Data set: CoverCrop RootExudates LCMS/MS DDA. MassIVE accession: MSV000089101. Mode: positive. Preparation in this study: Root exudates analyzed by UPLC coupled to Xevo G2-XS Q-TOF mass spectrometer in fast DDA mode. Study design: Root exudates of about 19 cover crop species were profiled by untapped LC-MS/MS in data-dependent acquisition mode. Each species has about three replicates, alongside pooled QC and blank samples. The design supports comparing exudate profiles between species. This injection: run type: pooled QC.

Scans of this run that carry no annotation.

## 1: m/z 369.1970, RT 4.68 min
112.1118:373 114.0978:504 208.0764:259 222.0960:281 269.0974:343 286.1128:392 287.1125:999 287.1268:347 287.1607:341 310.2694:307

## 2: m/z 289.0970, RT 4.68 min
151.0327:260 155.0249:146 155.0330:271 155.0408:234 163.0333:119 189.0480:999 201.1566:205 207.0585:529 208.0623:108 231.0828:552

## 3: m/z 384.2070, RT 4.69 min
109.1004:175 114.0930:160 125.0488:158 148.1212:187 149.0257:173 157.0497:246 179.0307:477 207.0632:160 229.0678:158 309.2087:999

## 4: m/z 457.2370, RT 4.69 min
99.0877:136 103.0402:375 114.0947:147 133.0876:299 155.0714:134 170.1571:157 224.1376:136 284.7281:144 394.1247:160 457.2410:999

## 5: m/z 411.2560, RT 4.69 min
70.0692:542 112.1130:869 112.1232:535 114.0931:485 251.1789:502 265.1019:593 328.2319:604 340.2445:502 375.2659:999 393.2723:531

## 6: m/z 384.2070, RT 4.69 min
100.1147:360 114.0921:223 179.0311:435 179.0389:219 201.0581:243 229.0741:297 309.2055:999 339.1825:255 366.2175:349 367.2192:225

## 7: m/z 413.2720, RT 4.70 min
100.1177:407 113.1090:482 114.0927:636 143.1198:381 291.1883:417 360.2564:663 377.2857:427 378.2847:399 395.3026:999 396.2944:806

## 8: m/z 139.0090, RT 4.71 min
65.0411:399 80.9796:79 93.0325:526 96.0623:90 98.0207:76 98.9913:82 99.0128:105 113.0338:79 121.0292:999 122.0288:82

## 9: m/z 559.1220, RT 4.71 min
127.0770:999 186.0744:528 187.1033:685 277.0818:618 370.2781:539 375.2374:786 397.3021:965 437.2231:842 460.2706:550 518.3351:550

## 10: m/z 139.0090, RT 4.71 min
56.9685:42 65.0382:667 66.0394:46 93.0349:999 113.0381:76 121.0258:657 121.0335:650

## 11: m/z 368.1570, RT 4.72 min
268.0985:151 286.1075:999 287.1118:107

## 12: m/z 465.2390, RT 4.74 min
217.0628:696 262.0268:469 266.1336:493 291.0936:580 317.1301:461 348.1698:477 351.0742:776 411.2132:518 430.1896:518 465.2331:999

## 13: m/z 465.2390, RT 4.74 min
145.0721:521 201.0675:512 207.0677:831 258.1184:999 259.0887:588 291.0824:521 351.2057:537 365.1779:613 370.1696:680 407.0979:730

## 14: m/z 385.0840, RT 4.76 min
112.1130:202 114.0971:196 157.0501:146 179.0328:999 211.0627:123 229.0680:239 301.0641:127 330.3537:130 331.2398:158 345.1460:135

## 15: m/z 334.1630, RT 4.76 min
67.0597:402 83.0880:390 112.1112:999 149.0213:573 234.1474:390 252.1014:366 252.1609:372 253.1500:451 262.0995:433 288.1974:335

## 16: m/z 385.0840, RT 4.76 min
112.1139:999 114.1147:347 135.0431:280 137.0959:184 179.0308:765 227.1437:237 229.0698:669 237.1221:248 302.2191:223 304.1293:227

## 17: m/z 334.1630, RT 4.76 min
91.0542:801 112.1127:994 153.0687:848 184.0762:564 235.1615:594 252.1042:999 256.2119:556 316.2112:698 317.1975:566 325.1099:594

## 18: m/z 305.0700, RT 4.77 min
99.0423:126 179.0705:51 179.1333:48 206.1206:46 224.1346:50 247.0598:999 248.0589:114 288.2016:42

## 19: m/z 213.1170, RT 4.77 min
79.0537:742 91.0506:348 95.0854:999 97.0696:411 97.1039:770 128.0697:425 131.1333:333 157.0953:699 168.0796:321 172.1192:307

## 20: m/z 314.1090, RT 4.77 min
91.0541:47 103.0553:60 117.0307:109 121.0656:527 145.0289:999 146.0324:67 149.0631:56 177.0551:718 178.0548:48 233.1239:57

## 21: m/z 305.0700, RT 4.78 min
121.1000:56 171.0097:100 189.0131:97 189.0989:62 206.1218:121 223.1517:106 223.8575:57 224.1332:132 239.1104:111 247.0602:999

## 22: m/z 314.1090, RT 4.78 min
91.0566:62 93.0713:97 117.0342:323 121.0627:397 121.0700:287 145.0288:999 146.0337:61 149.0213:54 177.0550:687 178.0595:54

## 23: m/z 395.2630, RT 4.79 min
72.0823:201 201.0925:269 215.1078:250 243.1767:324 253.1576:207 271.1691:432 342.2437:999 359.2694:799 360.2566:317 377.2825:775

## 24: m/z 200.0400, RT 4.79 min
127.0551:324 128.0676:347 129.0697:332 154.0665:700 156.0825:999 157.0885:252 172.0741:263 184.1132:692 185.1229:459 186.1304:332

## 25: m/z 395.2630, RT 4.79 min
72.0819:314 225.1636:355 243.1767:384 253.1583:242 271.1707:265 342.2418:999 359.2715:861 360.2500:246 360.2696:329 377.2799:583

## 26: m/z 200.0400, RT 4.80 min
127.0546:441 154.0659:999 156.0815:511 157.0898:325 173.0830:295 184.1085:578 184.1161:322 185.1130:473 185.1236:396 185.1334:391

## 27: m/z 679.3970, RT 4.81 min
87.0529:85 89.0614:524 133.0871:999 134.0968:90 177.1035:81 177.1164:406 221.1505:157 241.1731:99 365.1961:162 594.1151:75

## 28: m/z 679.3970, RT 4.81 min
87.0468:198 89.0589:590 89.0658:353 133.0879:999 177.1076:125 177.1203:129 195.1175:124 282.1587:136 365.2113:260 603.1956:103

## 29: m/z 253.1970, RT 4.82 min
100.1127:119 126.1272:999 126.1335:454 127.1325:84 171.0936:381 172.0970:42

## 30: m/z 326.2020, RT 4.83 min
81.0718:999 83.0912:232 91.0538:353 93.0719:619 95.0851:769 107.0838:476 109.1011:860 121.1018:873 175.0396:281 251.1996:329

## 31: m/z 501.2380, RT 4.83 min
103.0461:578 108.0905:938 133.0857:999 143.1152:623 208.1157:595 265.1106:954 353.1754:559 375.2800:532 383.1928:649 466.6711:559

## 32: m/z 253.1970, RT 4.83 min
83.0856:68 83.0902:112 100.1156:154 126.1291:999 127.1333:87 171.0923:338

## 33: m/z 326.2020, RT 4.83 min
79.0592:553 81.0682:240 81.0732:342 93.0726:528 95.0869:999 107.0835:322 109.0995:574 121.1041:476 123.1189:241 133.1024:440

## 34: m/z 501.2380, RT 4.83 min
87.0442:345 89.0596:999 103.0397:969 127.0678:555 133.0862:782 140.0730:467 157.0526:356 207.0672:403 219.0427:380 267.2058:339

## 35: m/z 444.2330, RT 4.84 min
112.1119:726 112.1186:198 145.0544:62 172.1308:100 172.1396:88 187.0611:87 280.1589:178 298.1682:194 316.1746:999 317.1770:80

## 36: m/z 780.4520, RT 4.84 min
99.0450:100 125.0592:91 133.0859:282 177.1156:145 243.1219:135 287.1492:127 613.3550:92 763.4362:999 764.4279:427 764.4595:176

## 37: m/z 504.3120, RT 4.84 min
89.0611:343 89.0709:145 133.0878:999 133.0953:269 143.1047:233 172.1365:750 172.1475:145 177.1136:209 239.1511:161 487.3065:183

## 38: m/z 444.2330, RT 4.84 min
112.1130:959 127.0435:123 145.0492:129 170.1228:65 172.1317:238 234.1012:78 281.1603:70 298.1735:89 316.1767:999 317.1826:168

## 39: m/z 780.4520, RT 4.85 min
99.0486:151 133.0875:555 177.1222:167 393.2258:273 481.2613:167 719.4173:160 763.4135:226 763.4424:999 764.4276:304 764.4484:555

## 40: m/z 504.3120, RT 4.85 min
89.0609:456 99.0811:199 133.0856:999 143.1078:445 154.1265:151 172.1329:735 172.1476:139 187.1347:150 376.2011:179 487.3273:168

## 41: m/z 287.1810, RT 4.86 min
123.0564:180 123.0633:52 205.1341:999 206.1374:103

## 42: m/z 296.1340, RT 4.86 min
98.0251:62 170.1170:212 180.1015:109 214.0868:999 215.0905:96

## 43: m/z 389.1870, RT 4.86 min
112.1114:47 347.1706:999 348.1612:57

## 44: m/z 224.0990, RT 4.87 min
69.0353:42 94.0651:41 96.0462:999 97.9682:84 124.0393:398 131.0858:45 166.0991:68 178.1257:174 194.1094:74 208.1117:68

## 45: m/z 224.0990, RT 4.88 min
96.0451:999 97.0485:87 97.9685:140 118.0752:93 124.0384:377 178.1271:110 179.1057:84 195.0910:112 208.1152:256 209.1174:123

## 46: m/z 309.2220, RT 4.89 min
83.0900:42 99.0432:55 100.1140:178 111.0447:153 112.1132:999 113.1161:44 210.0927:55 210.1537:70 228.1026:386 234.1537:40

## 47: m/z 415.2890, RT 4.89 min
72.0797:589 105.0749:842 149.0229:956 157.0541:539 207.0638:999 240.1594:870 240.1711:591 361.2832:539 362.2721:829 379.3018:661

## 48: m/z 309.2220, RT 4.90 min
83.0868:88 99.0457:125 100.1140:148 111.0438:102 111.0522:87 112.1121:999 228.1018:746 273.2021:111 291.2181:123 309.2254:108

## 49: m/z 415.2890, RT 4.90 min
149.0261:455 157.0520:864 207.0668:999 240.1618:920 255.1730:498 257.1873:382 344.2646:415 361.2807:555 362.2705:454 397.3197:521

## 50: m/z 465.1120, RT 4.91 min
149.0232:457 179.0329:218 193.0503:354 207.0649:311 251.0951:999 259.0772:141 265.1051:322 291.0854:181 361.0929:321 407.1128:153

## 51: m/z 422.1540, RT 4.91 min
149.0235:817 150.0267:42 207.0652:999 208.0690:100

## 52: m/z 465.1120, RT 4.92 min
112.1173:143 149.0240:366 179.0390:151 193.0493:420 207.0639:151 215.0551:169 251.0932:999 259.0810:108 265.1110:374 361.0928:435

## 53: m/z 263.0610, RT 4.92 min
77.0430:267 105.0347:999 105.0773:214 117.0731:245 143.0467:496 145.1057:207 149.0198:294 149.0287:294 171.0830:205 199.0802:174

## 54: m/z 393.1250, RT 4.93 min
149.0225:208 207.0684:150 215.0499:283 215.0641:230 245.1306:234 273.0967:999 274.1058:191 289.1160:155 335.1068:426 335.1247:405

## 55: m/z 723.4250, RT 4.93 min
87.0501:559 89.0614:697 133.0877:999 175.1031:267 177.1124:592 177.1197:194 365.2068:138 482.2401:119 562.6161:131 635.4038:121

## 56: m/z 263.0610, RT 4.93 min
105.0299:559 105.0375:999 115.0604:186 117.0704:186 149.0231:535 149.0293:201 155.0879:223 160.0831:223 171.0828:267 182.1386:263

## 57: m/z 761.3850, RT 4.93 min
187.0578:5 421.1152:9 479.5519:6 549.7476:6 587.6448:7 599.2224:7 648.3266:9 669.3356:7 761.3936:999

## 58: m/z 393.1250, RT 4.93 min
215.0529:410 219.1041:74 227.1804:67 244.1648:81 273.0995:999 289.1041:63 294.1057:79 312.1297:99 335.1161:101 358.2478:73

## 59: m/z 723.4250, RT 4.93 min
89.0573:223 89.0625:227 133.0805:302 133.0877:999 175.1055:113 177.1162:194 406.4595:171 421.1040:166 510.2196:152 707.3742:115

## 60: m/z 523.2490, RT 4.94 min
114.0938:600 129.0741:899 169.1377:806 179.1121:692 184.0805:723 197.1373:999 199.0973:662 207.0659:572 267.1182:982 487.2809:620

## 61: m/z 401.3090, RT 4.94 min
72.0803:160 223.1853:147 226.1801:999 226.1963:183 227.1851:140 243.2055:357 265.2297:146 266.2064:151 348.2872:398 365.3189:418

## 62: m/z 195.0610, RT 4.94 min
65.0398:235 86.0170:67 92.0500:999 113.9448:120 113.9659:150 129.0549:77 136.0519:85 152.0590:86 167.0901:62 168.0781:70

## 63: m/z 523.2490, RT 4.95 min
169.1358:807 197.1353:999 213.1658:586 245.0814:555 247.1249:458 315.1124:450 375.1906:474 409.2779:506 469.3218:860 506.7946:538

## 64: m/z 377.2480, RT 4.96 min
114.0917:456 149.0244:999 153.1098:172 201.0918:172 207.0653:659 207.0768:189 271.1773:367 290.1350:243 337.1597:182 377.2473:172

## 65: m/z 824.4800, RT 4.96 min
131.8663:114 133.0892:229 309.1853:149 331.1784:101 415.2608:106 570.3265:174 650.1243:119 807.4561:999 808.4502:275 808.4763:320

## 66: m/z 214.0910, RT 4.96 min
141.0697:75 157.0841:114 157.0936:62 158.0951:208 171.1019:56 185.0811:67 185.1192:57 186.0917:999 187.1002:110 199.1434:114

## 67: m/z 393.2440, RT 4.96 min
114.0931:609 215.0515:722 215.1103:742 225.0178:812 249.1421:623 259.1665:819 265.2108:756 312.1281:999 358.2394:618 375.2659:658

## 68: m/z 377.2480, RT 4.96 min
109.1016:114 149.0247:999 161.0987:103 183.1306:127 201.0889:106 207.0697:370 215.1393:115 243.1789:113 253.1618:117 360.2625:145

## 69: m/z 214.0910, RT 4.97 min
157.0918:153 158.0955:350 159.1011:111 167.0700:99 168.0770:109 170.0986:133 171.1019:106 186.0937:999 199.1382:243 214.0933:196

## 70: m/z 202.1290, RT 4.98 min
158.0964:999 159.1013:64 172.1131:234 173.1189:41

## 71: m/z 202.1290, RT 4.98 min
158.0957:999 159.1004:88 172.1138:286 173.1166:50

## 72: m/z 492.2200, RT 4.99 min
89.0621:761 112.1108:659 131.0955:411 133.0837:708 149.0232:999 177.1085:478 193.0485:472 250.1574:351 345.2136:421 475.3585:438

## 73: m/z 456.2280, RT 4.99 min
112.1119:229 184.1352:278 259.1347:122 292.1544:337 310.1714:203 311.1693:123 328.1773:999 329.1796:185 439.2755:134 448.2042:179

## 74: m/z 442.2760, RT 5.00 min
86.0354:564 87.0492:558 100.1151:775 149.0249:603 193.0507:629 229.0705:584 242.2286:532 269.1075:999 292.1175:759 370.2534:623

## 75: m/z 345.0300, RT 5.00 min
103.0582:232 149.0222:919 149.0298:999 171.0093:256 205.1229:395 207.0643:780 212.9821:254 218.1646:263 229.0527:245 264.1031:309

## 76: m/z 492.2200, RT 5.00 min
112.1140:642 147.1261:731 149.0217:967 193.0519:513 214.2095:585 255.0702:884 265.1163:923 295.1197:975 389.1553:520 390.1772:999

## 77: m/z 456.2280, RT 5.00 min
112.1132:725 114.1002:471 124.1120:594 156.1486:290 184.1307:584 292.1613:279 310.1685:381 328.1772:999 420.7339:305 456.2299:319

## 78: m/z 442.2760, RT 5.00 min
100.1125:999 100.1175:651 160.9837:945 196.1031:607 229.0740:533 269.0396:607 269.0974:721 269.1077:702 372.1505:537 425.2697:490

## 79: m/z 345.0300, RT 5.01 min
99.0879:232 149.0240:999 150.0391:235 157.0653:254 171.0058:254 207.0665:639 229.0462:217 246.1581:308 263.1422:224 264.1046:467

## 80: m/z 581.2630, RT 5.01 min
227.1737:791 254.1141:589 304.1980:457 338.2027:686 340.2693:484 397.3064:484 433.1980:816 465.7545:572 523.2875:999 566.4111:668

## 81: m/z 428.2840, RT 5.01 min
112.1169:218 114.0898:999 114.0979:389 226.1995:164 227.1733:539 228.1607:177 228.1759:98 244.2022:156 392.3068:100 410.2937:97

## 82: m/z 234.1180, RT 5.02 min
68.0132:122 84.0939:92 91.0501:93 91.0589:109 111.0873:92 118.0298:134 134.0631:999 152.0713:913 189.0075:114 220.0531:101

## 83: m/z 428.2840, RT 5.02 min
114.0920:999 149.0277:76 211.1507:99 227.1751:513 228.1623:117 229.0514:109 279.2104:93 393.2708:71 410.3117:122 428.2811:231

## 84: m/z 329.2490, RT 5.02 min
72.0795:452 91.0618:339 121.0980:452 167.0460:736 211.1215:314 247.1470:695 249.1218:999 249.1372:359 283.2555:331 312.2360:377

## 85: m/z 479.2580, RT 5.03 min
149.0222:297 207.0644:867 207.0740:226 210.1178:223 247.0618:250 265.1107:391 305.1005:999 318.0458:246 318.1660:250 421.1144:696

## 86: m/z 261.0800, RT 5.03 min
105.0715:53 120.0810:214 152.0669:117 173.1040:59 185.0952:53 199.0311:999 200.0418:73 217.0385:106 233.0311:42

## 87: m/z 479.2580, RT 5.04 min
149.0251:393 207.0661:999 208.0688:100 263.0306:116 265.1095:339 305.1015:594 306.1031:113 421.1024:290 421.1177:259 462.2266:123

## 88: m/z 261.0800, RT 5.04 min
105.0726:184 120.0833:385 145.1049:128 159.1228:139 161.1005:106 173.1452:108 175.0526:102 199.0290:999 199.0383:389 217.0412:191

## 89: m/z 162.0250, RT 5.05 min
65.0394:999 66.0444:149 74.0182:80 75.0241:281 91.0514:66 93.0395:80 103.0206:164 107.0545:88 117.0689:59 121.0289:330

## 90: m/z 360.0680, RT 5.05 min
121.0325:104 149.0246:999 204.9823:681 205.9857:133 207.0683:712 258.9847:98 263.0207:152 277.1583:143 278.0868:100 317.0320:119

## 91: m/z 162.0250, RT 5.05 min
65.0367:407 65.0405:999 74.0245:158 75.0245:167 91.0536:212 93.0355:96 93.0423:151 103.0181:195 121.0290:734 121.0359:243

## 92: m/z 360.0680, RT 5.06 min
149.0237:999 167.0372:123 204.9803:600 207.0633:605 258.9835:78 258.9932:226 262.1163:79 263.0245:143 278.1638:76 278.1878:81

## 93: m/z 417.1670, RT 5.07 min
149.0224:999 149.0316:211 150.0288:294 204.9832:338 207.0665:775 208.0648:223 208.0746:286 265.1146:137 266.1097:155 361.0225:192

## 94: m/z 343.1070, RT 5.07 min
149.0257:401 160.9952:42 167.9926:62 168.0025:62 204.9809:999 207.0646:257 208.0708:45 265.1127:48 281.0373:52 297.1449:48

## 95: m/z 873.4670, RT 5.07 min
320.1508:8 403.0704:7 421.1111:11 727.3835:8 739.4044:11 796.8918:9 813.6214:13 855.9849:8 860.0755:9 873.4683:999

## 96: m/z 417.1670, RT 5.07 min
121.0332:91 149.0235:999 150.0264:402 150.0352:105 207.0674:956 208.0707:765 263.0251:147 317.0372:405 361.0189:194 377.2306:82

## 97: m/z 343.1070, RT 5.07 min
149.0244:323 167.9938:84 179.1144:41 204.9827:999 205.9824:57 207.0676:306 207.0755:150 265.1075:62 281.0326:64 297.1334:70

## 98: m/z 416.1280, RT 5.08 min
149.0239:765 157.0513:125 167.0357:122 207.0656:999 208.0689:73 265.1089:108

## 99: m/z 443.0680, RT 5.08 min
149.0218:307 160.9837:394 207.0750:905 210.9989:366 219.0256:667 229.0485:999 269.0356:431 269.0481:708 367.0421:659 426.2484:428

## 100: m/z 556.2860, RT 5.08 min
199.1886:652 217.1010:685 225.0181:806 234.0849:630 322.1844:762 349.1854:641 437.2387:850 475.1897:773 499.2523:999 522.2607:729
